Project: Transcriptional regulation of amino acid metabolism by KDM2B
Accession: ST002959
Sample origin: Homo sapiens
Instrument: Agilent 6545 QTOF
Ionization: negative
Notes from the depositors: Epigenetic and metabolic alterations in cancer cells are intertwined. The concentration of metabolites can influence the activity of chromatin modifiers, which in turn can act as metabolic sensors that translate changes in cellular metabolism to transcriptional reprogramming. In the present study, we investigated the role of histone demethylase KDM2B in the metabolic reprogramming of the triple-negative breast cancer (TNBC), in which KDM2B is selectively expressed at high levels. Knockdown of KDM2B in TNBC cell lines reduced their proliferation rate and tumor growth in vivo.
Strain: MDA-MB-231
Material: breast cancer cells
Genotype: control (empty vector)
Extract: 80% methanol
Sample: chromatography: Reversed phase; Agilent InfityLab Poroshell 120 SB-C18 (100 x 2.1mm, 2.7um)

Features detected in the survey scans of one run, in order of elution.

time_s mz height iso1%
103 432.4882 5.6e4 -
103 242.0276 5.2e4 -
104 396.0458 3.7e5 18
104 248.0328 3.1e5 -
104 330.0538 2.5e5 -
104 363.0978 2.3e5 -
104 720.0614 2.1e5 27
104 410.1238 1.5e5 -
104 760.0805 1.5e5 -
104 377.1134 1.5e5 -
104 440.0721 1.3e5 -
104 679.1074 9.9e4 -
104 576.0303 9.6e4 -
104 836.0588 6.5e4 -
104 524.1671 5.0e4 -
104 160.0287 4.4e4 -
104 122.0234 4.2e4 -
104 208.9825 3.1e5 -
104 388.0136 1.9e5 -
104 269.0252 1.8e5 -
104 476.0953 1.5e5 -
104 190.0393 1.2e5 -
104 114.0230 1.0e5 -
104 231.9991 9.4e4 -
104 648.9321 8.6e4 -
104 448.0171 7.8e4 -
104 445.9722 4.7e4 -
104 608.0793 4.0e4 -
105 498.1034 3.8e5 -
105 244.0507 2.1e5 -
105 204.9875 1.9e5 -
105 231.0312 1.2e5 -
105 224.9988 1.2e5 -
105 474.1038 1.1e5 -
105 854.1288 1.1e5 -
105 345.0158 8.0e4 -
105 564.0488 6.3e4 -
105 124.0061 5.6e4 -
105 431.0919 5.0e4 -
105 162.9558 5.0e4 -
106 256.0938 2.8e5 11
106 542.0671 2.1e5 24
106 413.0801 1.2e5 -
106 359.0489 1.2e5 -
106 325.0152 1.0e5 -
106 884.0671 6.0e4 -
106 104.0338 5.1e4 -
106 618.0618 4.5e4 -
106 408.0111 1.9e5 -
106 361.0387 1.1e5 -
106 291.0531 1.1e5 -
106 293.0321 9.5e4 -
106 204.0506 8.4e4 -
106 306.9364 8.3e4 -
106 88.0025 5.3e4 -
106 876.1129 4.9e4 -
106 619.0377 4.6e4 -
106 102.0182 4.5e4 -
106 603.9654 4.4e4 -
107 310.9785 3.7e5 9
107 213.0010 3.4e5 -
107 427.0100 3.3e5 13
107 280.9891 2.8e5 13
107 216.0190 2.4e5 -
107 342.0761 1.6e5 -
107 332.9608 1.3e5 -
107 275.0220 1.3e5 -
107 368.9628 1.1e5 -
107 448.9922 1.0e5 -
107 203.0485 8.9e4 -
107 198.9170 7.7e4 -
107 628.0567 7.7e4 -
107 390.9443 7.2e4 -
107 185.0562 7.0e4 -
107 328.9189 6.7e4 -
107 289.9363 5.5e4 -
107 308.9341 5.2e4 -
107 380.1131 5.1e4 -
107 504.9431 4.6e4 -
107 296.9628 4.5e4 -
107 421.0023 4.3e4 -
107 275.9973 4.2e4 -
107 263.0212 3.8e4 -
107 503.0056 3.8e4 -
108 264.9520 6.1e4 -
108 330.9160 4.7e4 -
109 364.0828 2.1e5 -
109 625.9473 5.6e4 -
109 286.9344 5.0e4 -
109 152.8824 4.2e4 -
109 243.0622 1.8e5 -
109 170.8697 3.6e4 -
110 154.9270 3.7e5 -
110 164.9560 2.4e5 -
110 507.1394 2.4e5 18
110 289.0672 1.9e5 -
110 434.1346 1.8e5 14
110 295.0700 9.2e4 -
110 529.1232 4.6e4 -
110 170.9433 4.5e4 -
110 164.8350 4.5e4 -
110 594.8776 3.8e4 -
111 302.0992 3.4e5 -
111 204.0424 1.9e5 -
111 543.9659 1.7e5 -
111 160.8407 1.3e5 -
111 755.0762 1.2e5 30
111 660.1557 1.0e5 -
111 150.0548 1.0e5 -
111 682.1395 7.1e4 21
111 585.9287 5.9e4 -
111 231.0982 5.8e4 -
111 549.9527 5.7e4 -
111 576.9101 5.5e4 -
111 184.9846 4.2e4 -
111 234.8940 4.2e4 -
111 151.0601 4.1e4 -
111 142.9950 2.8e5 -
111 566.1068 2.1e5 18
111 162.8380 1.3e5 -
111 503.9591 1.0e5 -
111 180.9721 1.0e5 -
111 604.9051 9.2e4 41
111 206.0395 6.3e4 -
111 213.8884 6.2e4 -
111 231.9311 5.7e4 -
111 228.0638 5.6e4 -
111 433.1040 5.3e4 -
111 215.8858 4.8e4 -
111 483.9813 4.0e4 -
112 526.0888 3.4e5 19
112 500.1197 2.7e5 21
112 548.0702 1.6e5 21
112 558.0982 9.5e4 22
112 504.1073 9.4e4 21
112 113.9875 7.4e4 -
112 235.9260 5.7e4 -
112 150.8855 5.0e4 -
112 154.0609 4.1e4 -
112 207.9305 4.0e4 -
112 232.9438 3.9e4 -
113 358.0761 1.2e5 -
113 348.0473 1.2e5 -
113 588.0892 7.2e4 -
113 388.0658 6.8e4 -
113 937.2678 6.3e4 45
113 975.1271 4.6e4 -
113 350.0438 4.3e4 -
113 484.1250 3.9e4 -
114 200.0556 1.0e5 -
114 310.0962 9.0e4 -
114 131.0336 6.6e4 -
114 502.0276 5.8e4 -
114 421.1043 4.5e4 -
114 646.0736 4.0e4 -
114 403.9982 3.7e4 -
114 264.0102 1.4e5 -
114 240.0487 1.3e5 -
114 891.2251 1.3e5 30
114 288.1199 9.8e4 -
114 144.0337 7.9e4 -
114 326.0917 7.2e4 -
114 564.0281 5.0e4 -
115 204.0325 1.6e5 -
115 619.1541 1.6e5 -
115 211.9956 8.4e4 -
115 600.0312 7.5e4 -
115 490.4941 5.0e4 -
115 913.2070 4.8e4 -
115 641.1369 4.6e4 -
116 176.0361 2.5e5 -
116 133.0130 2.1e5 -
116 158.0447 1.8e5 -
116 441.1135 1.7e5 -
116 657.0136 1.3e5 -
116 242.0277 1.1e5 -
116 268.9633 1.1e5 -
116 100.0073 9.5e4 -
116 687.9427 9.1e4 54
116 358.1260 8.6e4 -
116 193.0154 7.8e4 -
116 357.0025 7.4e4 -
116 419.1307 6.7e4 -
116 289.8799 5.0e4 -
116 376.0821 4.5e4 -
116 488.0437 4.2e4 -
116 276.0333 3.7e4 -
116 295.0339 3.0e5 16
116 126.0187 2.1e5 -
116 147.0286 2.0e5 -
116 347.0473 1.9e5 -
116 231.0301 1.6e5 -
116 98.9476 1.1e5 -
116 94.9935 9.9e4 -
116 399.0185 9.6e4 -
116 213.0122 7.7e4 -
116 929.0832 7.5e4 34
116 377.0357 7.3e4 -
116 205.0515 6.5e4 -
116 407.1245 6.4e4 -
116 678.9952 6.2e4 -
116 178.0154 5.7e4 -
116 457.1007 5.0e4 -
116 249.0264 4.6e4 -
116 846.1863 4.5e4 -
116 311.1009 4.3e4 -
116 244.1298 4.2e4 -
116 439.0318 3.9e4 -
116 889.1465 3.8e4 -
117 554.1241 2.5e5 21
117 161.0446 1.4e5 -
117 440.0392 1.2e5 -
117 581.1092 9.7e4 -
117 253.9077 6.4e4 -
117 219.0310 5.9e4 -
117 163.0045 5.8e4 -
117 172.0413 4.8e4 -
118 137.0342 3.6e5 -
118 338.9884 7.2e4 -
118 218.0662 6.5e4 -
118 82.0283 5.5e4 -
118 351.9999 4.9e4 -
118 576.1057 4.1e4 -
118 341.0298 4.0e4 -
118 337.0186 2.2e5 -
118 595.0952 1.6e5 28
118 197.0252 1.5e5 -
118 845.1844 1.3e5 -
118 435.1184 1.1e5 -
118 115.0387 8.6e4 -
118 201.8013 8.2e4 -
118 617.0762 7.2e4 -
118 286.8817 5.8e4 -
118 234.0596 4.5e4 -
118 410.0877 4.1e4 -
119 466.0511 1.8e5 -
119 542.0465 1.2e5 -
119 186.9964 1.2e5 -
119 460.0440 1.1e5 -
119 201.9667 9.5e4 -
119 438.0821 8.1e4 -
119 867.1646 7.6e4 -
119 273.9657 7.1e4 -
119 190.0009 5.8e4 -
119 106.0212 5.7e4 -
119 289.1044 4.6e4 -
119 126.9347 3.8e4 -
119 476.0065 3.7e4 -
120 520.0656 1.3e5 -
120 425.0859 8.8e4 -
120 311.0862 8.4e4 -
120 193.8146 7.0e4 -
120 253.9813 5.3e4 -
120 502.0278 4.3e4 -
120 511.9838 3.8e4 -
120 144.0337 7.8e4 -
120 243.9521 3.9e4 -
121 258.1822 1.3e5 -
121 154.9269 1.1e5 -
121 275.0886 9.9e4 -
121 218.0197 5.3e4 -
121 400.0792 4.5e4 -
121 346.1620 4.1e4 -
121 164.8348 3.9e4 -
122 368.0585 2.0e5 -
122 249.0548 1.6e5 -
122 245.0777 7.9e4 -
122 339.0804 1.3e5 -
122 285.1065 8.0e4 -
122 348.8984 5.3e4 -
122 315.0959 5.1e4 -
122 253.0959 4.9e4 -
122 485.1016 4.9e4 -
122 350.8948 4.3e4 -
123 655.1090 2.1e5 28
123 600.1725 7.5e4 39
123 167.0551 3.7e4 -
124 649.0997 1.1e5 28
124 354.0614 9.7e4 -
124 278.0256 8.5e4 -
124 569.5580 6.0e4 42
124 274.0149 4.8e4 -
124 664.0576 4.7e4 -
124 589.5311 4.4e4 -
124 627.1417 4.3e4 -
124 338.0670 3.4e5 -
124 709.1207 3.2e5 35
124 917.2218 2.6e5 71
124 322.0717 1.7e5 -
124 665.0655 1.6e5 39
124 287.9809 1.5e5 -
124 864.6432 8.6e4 69
124 304.0611 8.1e4 -
124 585.0231 7.8e4 67
124 822.1909 7.5e4 43
124 928.2116 7.4e4 128
124 126.0547 5.0e4 -
124 566.5644 4.5e4 -
124 628.1465 4.1e4 -
124 875.6349 4.0e4 -
124 1118.1402 3.8e4 -
124 948.4305 3.8e4 -
125 286.0333 3.4e5 8
125 292.0481 1.8e5 -
125 100.0753 1.1e5 -
125 308.0155 8.5e4 -
125 731.1028 8.3e4 -
125 224.0326 7.3e4 -
125 214.0523 6.0e4 -
125 789.0891 5.7e4 -
125 558.5672 5.4e4 56
125 701.0408 5.2e4 -
125 453.1128 5.0e4 -
125 844.1721 5.0e4 -
125 203.1026 4.5e4 -
125 291.0519 4.4e4 -
126 210.0374 2.9e5 10
126 102.0546 2.4e5 -
126 397.0916 1.4e5 -
126 272.0177 1.1e5 -
126 421.0844 1.1e5 -
126 529.1227 6.5e4 -
126 365.9994 4.2e4 -
126 340.0582 8.2e4 -
126 267.9967 7.3e4 -
126 182.9899 3.9e4 -
127 391.1128 2.5e5 -
127 299.0373 7.8e4 -
127 413.0940 7.4e4 -
128 424.1369 2.1e5 23
128 262.0569 1.9e5 11
128 212.0557 1.7e5 -
128 325.9969 1.4e5 -
128 531.1084 1.0e5 32
128 278.0433 9.9e4 -
128 300.0256 9.2e4 -
128 341.0386 7.5e4 -
128 357.0549 7.2e4 -
128 739.9752 5.9e4 63
128 163.0389 5.9e4 -
128 932.2141 5.6e4 42
128 331.0449 4.4e4 -
128 553.0894 4.0e4 -
128 216.0424 3.2e5 -
128 226.0718 2.8e5 13
128 111.0185 1.3e5 -
128 150.0548 9.6e4 -
128 451.0367 8.5e4 -
128 461.0654 8.2e4 -
128 265.0498 8.0e4 -
128 131.0335 7.7e4 -
128 572.1178 7.5e4 -
128 228.0873 7.3e4 -
128 264.0277 6.5e4 -
128 230.0662 6.2e4 -
128 555.0558 6.1e4 -
128 316.0422 5.5e4 -
128 596.1324 4.7e4 -
128 327.0235 4.7e4 -
128 104.0338 4.4e4 -
128 441.0807 4.3e4 -
128 310.0246 4.0e4 -
128 253.9989 3.8e4 -
129 418.0407 2.6e5 -
129 663.1137 2.2e5 34
129 110.0234 2.1e5 -
129 346.0586 1.3e5 12
129 205.0348 1.0e5 -
129 440.0221 9.6e4 -
129 523.1172 8.1e4 22
129 545.0993 7.9e4 21
129 498.0057 7.3e4 -
129 284.0413 6.3e4 -
129 328.0480 4.9e4 -
129 554.0467 4.3e4 -
129 345.0626 4.1e4 -
130 409.9585 1.1e5 -
130 404.0647 9.4e4 -
130 400.0028 8.0e4 -
130 247.0390 7.1e4 -
130 457.1018 6.4e4 -
130 685.0968 5.1e4 27
131 99.0073 2.6e5 -
131 358.0184 1.0e5 -
131 252.0984 1.7e5 13
131 185.0059 1.7e5 -
131 294.0587 6.0e4 -
131 419.9869 6.0e4 -
131 257.0274 3.9e4 -
132 584.1401 1.9e5 23
132 335.0656 6.0e4 -
132 459.5921 4.3e4 45
132 216.9434 4.2e4 -
133 277.8606 8.6e4 -
133 279.8580 7.8e4 -
133 276.0257 6.5e4 -
133 258.1458 6.1e4 -
133 286.0541 5.6e4 -
134 148.0061 3.7e5 -
134 261.0277 8.2e4 -
